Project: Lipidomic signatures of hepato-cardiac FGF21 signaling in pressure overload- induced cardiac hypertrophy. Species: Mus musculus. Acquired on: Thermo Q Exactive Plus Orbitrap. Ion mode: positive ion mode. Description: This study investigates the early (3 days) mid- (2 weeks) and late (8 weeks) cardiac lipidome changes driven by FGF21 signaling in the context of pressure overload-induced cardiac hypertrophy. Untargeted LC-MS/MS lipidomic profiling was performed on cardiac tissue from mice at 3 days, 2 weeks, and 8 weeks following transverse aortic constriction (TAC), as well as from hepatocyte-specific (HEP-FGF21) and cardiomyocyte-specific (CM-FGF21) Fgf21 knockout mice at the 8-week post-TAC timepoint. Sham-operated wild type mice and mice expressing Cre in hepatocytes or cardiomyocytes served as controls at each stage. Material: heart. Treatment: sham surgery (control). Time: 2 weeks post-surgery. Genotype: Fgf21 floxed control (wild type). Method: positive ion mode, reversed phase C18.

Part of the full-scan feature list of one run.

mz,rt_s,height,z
390.3207,56,3.6e5,1
384.3099,56,3.5e5,-
296.2577,56,3.2e5,-
280.2629,56,2.4e5,-
406.2790,56,2.3e5,-
616.4625,56,2.2e5,-
269.2469,56,1.7e5,-
327.2526,56,1.5e5,-
388.3207,56,1.0e5,-
404.3363,56,1.0e5,-
420.2951,56,8.1e4,-
510.2822,58,1.2e6,1
205.0856,58,9.0e5,-
440.3571,58,4.8e5,-
484.3836,58,4.6e5,1
376.3563,58,4.0e5,-
528.4098,58,2.9e5,-
364.3200,58,2.5e5,-
200.2005,58,1.7e5,-
289.2154,58,1.4e5,-
416.2491,58,7.4e4,-
165.1467,58,7.4e4,-
494.3233,60,1.3e6,1
355.2832,60,1.1e6,1
314.3045,60,7.3e5,-
432.3672,60,6.6e5,1
396.3313,60,6.1e5,-
395.2762,60,4.7e5,1
417.3320,60,4.4e5,-
242.2836,60,3.5e5,-
373.2940,60,2.9e5,-
431.3469,60,2.5e5,-
400.3046,60,2.5e5,-
428.3360,60,2.2e5,-
184.0730,60,2.2e5,-
542.4256,60,2.0e5,-
474.4146,60,1.9e5,-
586.4514,60,1.8e5,-
482.4196,60,1.4e5,-
420.3676,60,1.3e5,-
460.3989,60,1.2e5,-
446.3830,60,1.2e5,-
722.5040,62,1.5e6,-
542.3210,62,7.8e5,1
352.3047,62,3.3e5,-
380.3361,62,2.5e5,-
340.3199,64,8.1e5,-
504.8258,64,2.9e5,-
504.5749,64,2.2e5,2
448.2895,64,2.1e5,-
528.3071,64,1.7e5,-
479.2952,64,1.7e5,-
454.3729,64,1.6e5,-
1008.1433,64,1.5e5,1
339.2882,64,1.2e5,-
410.3257,64,9.2e4,-
386.3258,66,1.5e6,1
303.2312,66,7.3e5,-
482.3233,66,5.8e5,-
390.3359,66,4.3e5,-
780.5096,66,4.1e5,1
672.4314,66,3.5e5,3
298.2733,66,2.3e5,-
343.3310,66,2.2e5,-
611.3772,66,2.0e5,3
384.3463,66,1.5e5,-
824.5364,66,1.4e5,-
410.3467,66,1.1e5,-
346.3461,66,8.2e4,-
546.3554,66,1.6e6,1
574.4308,66,4.1e5,1
258.2786,66,2.7e5,-
468.3678,66,2.7e5,-
318.2996,66,8.6e4,-
530.4048,68,1.0e6,1
736.4838,68,6.9e5,1
572.4516,68,2.2e5,-
430.3516,68,2.0e5,-
544.4207,68,1.7e5,-
287.2363,68,1.3e5,-
737.5667,68,8.6e4,-
486.3786,69,1.5e6,1
692.4579,69,1.3e6,1
305.2469,69,8.1e5,1
326.3777,69,5.0e5,-
392.3518,69,4.5e5,-
350.3048,69,3.3e5,1
500.3941,69,2.8e5,-
618.4209,69,2.7e5,-
508.3393,69,1.9e5,-
406.3674,69,1.8e5,-
450.3573,71,1.2e6,1
300.2892,71,7.3e5,-
412.3416,71,5.7e5,1
484.3989,71,4.4e5,-
397.2946,71,4.3e5,-
282.2786,71,4.2e5,-
574.3945,71,4.1e5,-
456.3679,71,3.9e5,-
488.2747,71,2.3e5,-
636.3870,71,2.2e5,-
531.3193,71,2.2e5,-
470.3836,71,1.7e5,-
384.3941,71,1.0e5,-
496.4201,71,7.9e4,-
172.1329,71,7.2e4,-
170.1174,71,6.6e4,-
370.2945,72,1.5e6,-
567.3636,72,7.8e5,-
632.4360,72,1.5e5,-
227.1274,72,1.5e5,-
284.3305,74,7.7e5,-
486.3429,74,3.3e5,-
644.4937,74,2.5e5,-
514.3738,74,1.0e5,-
580.3599,76,1.3e6,1
529.3261,76,1.1e6,-
534.2943,76,9.9e5,-
556.4411,76,4.3e5,-
564.3135,76,4.2e5,1
184.0730,76,3.4e5,-
600.4670,76,2.8e5,-
516.3316,76,2.7e5,-
478.3283,76,2.7e5,-
580.2912,76,2.6e5,-
507.3224,76,2.5e5,-
442.3154,76,2.5e5,-
599.2611,76,2.2e5,-
702.5347,76,2.0e5,-
746.5613,76,1.6e5,-
516.3886,76,1.5e5,-
472.3626,76,1.3e5,-
172.1524,76,7.2e4,-
516.3521,78,1.2e6,1
616.0493,78,4.7e5,-
512.4149,78,4.4e5,-
302.3046,78,3.2e5,-
696.4436,78,3.2e5,-
658.5093,78,2.9e5,-
544.3835,78,2.5e5,-
594.3757,78,1.9e5,-
586.2957,78,1.2e5,-
428.3358,78,9.6e4,-
167.0130,78,8.8e4,-
266.1384,78,7.7e4,-
470.3478,78,7.6e4,-
210.1964,80,9.7e5,-
402.3564,80,6.8e5,-
544.3368,80,5.8e5,1
652.4180,80,5.8e5,1
614.4832,80,3.1e5,-
923.5703,80,2.2e5,1
620.3913,80,2.1e5,-
616.7181,80,2.0e5,-
632.3916,80,1.7e5,-
476.2744,80,1.5e5,-
273.2281,80,1.1e5,-
529.8296,80,9.6e4,-
284.1701,80,6.9e4,-
472.3263,81,5.4e5,1
468.3888,81,4.6e5,-
500.3571,81,2.5e5,1
372.3465,81,2.4e5,-
398.2901,81,2.0e5,-
575.6207,81,1.7e5,2
766.8245,81,1.5e5,3
575.3700,81,1.3e5,2
622.3710,81,1.1e5,-
705.7703,81,1.1e5,3
355.2883,81,9.9e4,-
342.3360,82,1.5e6,1
608.3922,82,8.1e5,1
570.4572,82,2.9e5,1
446.3832,82,1.5e5,-
424.3638,83,4.4e5,1
270.3150,83,3.9e5,1
540.3657,83,3.1e5,-
336.3253,83,2.9e5,-
399.3944,83,1.5e5,-
716.4498,83,8.9e4,-
564.3294,83,8.0e4,-
456.3314,83,7.1e4,-
480.3083,84,6.1e5,1
470.3837,84,5.3e5,1
526.4311,84,2.8e5,-
439.4251,84,2.0e5,1
380.3365,84,2.0e5,-
646.4076,84,1.9e5,-
408.3678,84,1.5e5,-
622.4075,84,1.1e5,1
256.2994,84,7.9e4,-
428.2996,84,7.9e4,-
564.3660,85,9.0e5,1
352.3206,85,4.0e5,-
548.3711,85,3.7e5,1
195.1227,85,1.6e5,-
658.4075,85,1.3e5,-
397.3785,85,1.2e5,-
410.3737,85,8.4e4,-
453.4409,85,6.8e4,-
